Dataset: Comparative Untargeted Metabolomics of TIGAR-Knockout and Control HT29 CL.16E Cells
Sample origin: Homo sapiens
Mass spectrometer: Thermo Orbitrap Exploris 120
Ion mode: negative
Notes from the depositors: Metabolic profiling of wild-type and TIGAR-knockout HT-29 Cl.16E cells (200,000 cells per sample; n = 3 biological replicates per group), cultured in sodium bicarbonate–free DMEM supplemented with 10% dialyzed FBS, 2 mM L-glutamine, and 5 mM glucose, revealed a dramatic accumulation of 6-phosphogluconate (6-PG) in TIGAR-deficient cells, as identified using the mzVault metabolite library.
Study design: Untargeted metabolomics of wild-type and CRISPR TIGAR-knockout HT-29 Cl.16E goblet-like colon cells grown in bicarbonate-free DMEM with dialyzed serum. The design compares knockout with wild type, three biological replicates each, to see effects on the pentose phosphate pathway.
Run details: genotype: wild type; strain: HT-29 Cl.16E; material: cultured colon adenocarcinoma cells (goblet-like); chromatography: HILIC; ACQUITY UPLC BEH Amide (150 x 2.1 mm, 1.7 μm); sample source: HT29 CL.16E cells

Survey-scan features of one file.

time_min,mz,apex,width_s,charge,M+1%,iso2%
5.08,254.078,6.8e5,4,-,-,-
5.08,188.963,6.3e5,4,-,-,-
5.09,272.089,4.3e6,4,-,-,-
5.09,78.959,3.3e6,5,-,-,-
5.09,219.062,1.6e6,2,-,-,-
5.09,103.059,9.4e5,4,-,-,-
5.09,203.067,8.0e5,2,-,-,-
5.09,614.124,8.0e5,2,1,30,-
5.09,307.074,5.8e5,3,-,-,-
5.09,440.132,4.9e5,2,-,-,-
5.09,182.022,1.6e6,7,-,-,-
5.09,183.971,8.5e5,4,-,-,-
5.09,435.173,7.9e5,2,-,-,-
5.10,281.058,5.9e6,2,2,24,-
5.10,585.106,2.8e6,3,1,22,9
5.10,558.064,1.4e6,2,1,18,-
5.10,260.071,8.0e5,5,-,-,-
5.10,307.034,7.8e5,2,1,18,-
5.10,607.088,6.5e5,2,-,-,-
5.10,377.066,6.0e5,2,-,-,-
5.10,224.068,3.6e6,3,1,10,-
5.10,286.050,2.2e6,6,-,-,-
5.10,256.040,1.2e6,3,-,-,-
5.10,258.055,1.0e6,3,1,15,-
5.10,252.063,8.2e5,5,-,-,-
5.10,293.099,6.8e5,2,-,-,-
5.10,601.079,6.1e5,2,1,23,-
5.10,180.078,5.6e5,3,-,-,-
5.11,385.012,6.9e5,2,-,-,-
5.11,282.056,6.6e5,2,-,-,-
5.11,424.049,5.8e5,5,-,-,-
5.11,319.024,1.8e6,3,1,12,-
5.11,182.022,1.7e6,1,-,-,-
5.11,243.099,1.2e6,2,1,13,-
5.11,275.034,9.4e5,2,-,-,-
5.11,416.053,8.8e5,4,1,17,-
5.11,74.025,7.6e5,4,-,-,-
5.11,209.030,7.5e5,2,-,-,-
5.11,87.009,6.0e5,8,-,-,-
5.11,273.092,5.0e5,4,-,-,-
5.11,430.075,4.9e5,3,-,-,-
5.11,200.033,4.8e5,6,-,-,-
5.12,336.051,4.0e6,2,1,9,39
5.12,376.101,1.9e6,2,1,9,-
5.12,164.039,8.0e5,7,-,-,-
5.12,609.129,6.7e5,2,-,-,-
5.12,270.073,6.6e5,3,-,-,-
5.12,515.102,6.1e5,2,-,-,-
5.12,116.929,5.4e5,4,-,-,-
5.12,271.057,6.3e6,2,1,10,-
5.12,330.040,5.9e6,2,1,15,-
5.12,253.047,2.3e6,4,1,12,-
5.12,302.045,2.0e6,5,-,-,-
5.12,562.092,1.6e6,1,-,-,-
5.12,565.092,1.3e6,1,1,22,-
5.12,174.041,5.9e5,1,-,-,-
5.13,198.033,5.7e6,2,1,9,34
5.13,134.895,2.6e6,1,-,-,-
5.13,124.007,2.5e6,1,-,-,-
5.13,111.020,2.4e6,1,-,-,-
5.13,115.004,2.3e6,3,-,-,-
5.13,241.012,2.0e6,2,-,-,-
5.13,273.038,1.9e6,2,1,15,-
5.13,89.024,1.1e6,34,-,-,-
5.13,136.892,9.6e5,1,-,-,-
5.13,339.038,5.9e5,3,-,-,-
5.13,191.020,5.2e5,4,-,-,-
5.13,323.019,4.7e5,4,-,-,-
5.13,254.991,5.0e6,2,1,6,-
5.13,353.029,3.1e6,4,1,13,-
5.13,194.906,1.9e6,3,-,-,-
5.13,291.029,1.2e6,4,-,-,-
5.13,762.029,5.1e5,4,-,-,-
5.14,306.040,1.7e6,3,-,-,-
5.14,95.980,1.2e6,37,-,-,-
5.14,370.038,7.0e5,4,-,-,-
5.14,181.006,6.3e5,2,-,-,-
5.14,77.970,5.1e5,17,-,-,-
5.14,197.093,6.1e5,22,-,-,-
5.15,212.075,8.1e5,33,-,-,-
5.15,114.958,7.7e5,37,-,-,-
5.15,617.059,5.8e5,3,-,-,-
5.15,202.079,3.9e6,4,-,-,-
5.15,563.069,3.8e6,3,1,19,-
5.15,686.055,5.7e5,3,-,-,-
5.15,706.000,1.1e6,3,1,29,-
5.16,111.020,6.2e6,2,1,5,-
5.16,323.029,2.1e6,2,1,11,-
5.16,282.038,1.8e6,3,-,-,-
5.16,203.087,1.6e6,3,-,-,-
5.16,422.026,1.4e6,4,-,-,-
5.16,281.550,1.4e6,4,2,24,-
5.16,151.520,1.3e6,3,-,-,-
5.16,382.056,5.6e5,2,-,-,-
5.16,564.108,4.8e6,5,1,17,11
5.16,112.961,2.3e6,11,-,-,-
5.16,495.050,9.9e5,2,1,36,-
5.16,402.994,7.0e5,2,-,-,-
5.16,203.082,6.5e5,4,-,-,-
5.16,607.104,5.5e5,3,-,-,-
